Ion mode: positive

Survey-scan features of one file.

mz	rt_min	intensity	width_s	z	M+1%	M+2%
609.238	2.27	2.0e4	49	-	-	-
810.340	2.27	1.2e4	21	2	76	-
379.039	2.27	6.5e3	76	-	-	-
811.458	2.27	3.9e3	17	-	-	-
1123.794	2.27	3.1e3	33	-	-	-
154.999	2.27	2.7e3	11	-	-	-
1124.537	2.29	3.9e3	53	-	-	-
380.032	2.32	1.4e4	17	-	-	-
1118.651	2.32	2.7e3	64	1	65	-
812.920	2.32	2.7e3	19	-	-	-
378.027	2.32	2.3e3	39	-	-	-
265.954	2.35	2.5e4	19	-	-	-
540.947	2.35	1.3e4	17	-	-	-
1101.633	2.35	1.0e4	77	-	-	-
834.410	2.35	9.4e3	16	2	70	-
811.902	2.35	7.7e3	11	-	-	-
269.947	2.35	6.7e3	13	-	-	-
609.230	2.35	6.7e3	26	-	-	-
378.040	2.35	5.4e3	20	-	-	-
811.342	2.35	4.3e3	33	-	-	-
1116.562	2.35	3.6e3	11	-	-	-
304.629	2.35	3.4e3	25	-	-	-
821.391	2.35	3.2e3	31	2	133	-
611.300	2.35	3.1e3	24	-	-	-
405.187	2.35	2.7e3	39	-	-	-
829.891	2.35	2.7e3	20	-	-	-
811.942	2.35	2.7e3	21	-	-	-
810.477	2.35	2.7e3	17	-	-	-
1218.475	2.35	2.5e3	41	-	-	-
1103.638	2.35	2.3e3	14	-	-	-
843.409	2.35	2.1e3	23	-	-	-
1124.508	2.35	1.4e3	16	-	-	-
309.004	2.38	3.6e4	11	-	-	-
405.210	2.38	8.2e3	83	-	-	-
1081.222	2.38	7.0e3	13	-	-	-
310.994	2.38	6.9e3	9	-	-	-
153.999	2.38	6.6e3	8	-	-	-
313.992	2.38	5.8e3	64	-	-	-
562.345	2.38	5.6e3	240	-	-	-
405.461	2.38	5.3e3	30	-	-	-
611.262	2.38	5.2e3	9	-	-	-
1217.603	2.38	5.1e3	23	-	-	-
223.559	2.38	4.9e3	13	-	-	-
1102.774	2.38	4.0e3	49	-	-	-
117.590	2.38	3.9e3	9	-	-	-
265.949	2.38	3.2e3	14	-	-	-
405.467	2.38	3.0e3	10	-	-	-
154.998	2.38	2.9e3	63	-	-	-
308.010	2.38	2.8e3	16	-	-	-
1217.640	2.38	2.7e3	19	-	-	-
1126.609	2.38	2.4e3	17	-	-	-
154.001	2.41	6.3e3	43	-	-	-
1362.769	2.41	5.1e3	50	-	-	-
1101.557	2.41	3.2e3	47	-	-	-
1123.051	2.41	2.3e3	23	-	-	-
380.037	2.41	1.3e3	14	-	-	-
818.398	2.53	5.5e3	11	-	-	-
812.402	2.53	3.0e3	42	-	-	-
154.002	2.57	2.3e3	13	-	-	-
550.845	2.57	1.9e3	17	-	-	-
810.806	2.57	1.6e3	18	-	-	-
377.041	2.62	7.3e3	26	-	-	-
380.032	2.69	1.4e4	48	-	-	-
1102.636	2.69	5.7e3	113	-	-	-
309.986	2.69	3.4e3	18	-	-	-
405.219	2.69	2.5e3	20	-	-	-
304.629	2.69	2.5e3	20	-	-	-
1363.272	2.69	2.1e3	20	-	-	-
819.916	2.69	2.0e3	32	-	-	-
265.954	2.72	2.9e4	20	1	8	-
304.641	2.72	2.2e4	13	-	-	-
1080.890	2.72	8.4e3	16	-	-	-
304.645	2.72	7.6e3	33	-	-	-
579.271	2.72	6.9e3	58	-	-	-
405.698	2.72	4.1e3	10	-	-	-
154.997	2.72	3.7e3	21	-	-	-
267.946	2.72	3.7e3	28	-	-	-
818.873	2.72	3.0e3	13	-	-	-
405.204	2.72	3.0e3	37	-	-	-
235.186	2.72	2.8e3	70	-	-	-
609.207	2.72	2.6e3	11	-	-	-
203.089	2.72	2.0e3	21	-	-	-
309.004	2.75	3.5e4	13	-	-	-
376.034	2.75	6.2e3	10	-	-	-
1218.480	2.75	2.4e3	16	-	-	-
821.362	2.75	2.3e3	39	-	-	-
812.922	2.75	1.9e3	15	-	-	-
1114.484	2.75	1.6e3	10	2	105	-
1217.518	2.78	3.9e3	43	-	-	-
1107.707	2.81	2.7e3	39	-	-	-
269.948	2.84	4.4e3	22	-	-	-
1114.522	2.84	2.9e3	26	-	-	-
265.954	2.88	1.2e4	11	-	-	-
1126.548	2.94	3.9e3	57	-	-	-
235.176	2.97	2.1e4	37	-	-	-
1101.616	2.97	9.1e3	31	-	-	-
153.998	2.97	5.5e3	42	-	-	-
818.897	2.97	5.1e3	21	2	68	-
1279.557	2.97	4.2e3	32	-	-	-
550.852	2.97	3.4e3	83	-	-	-
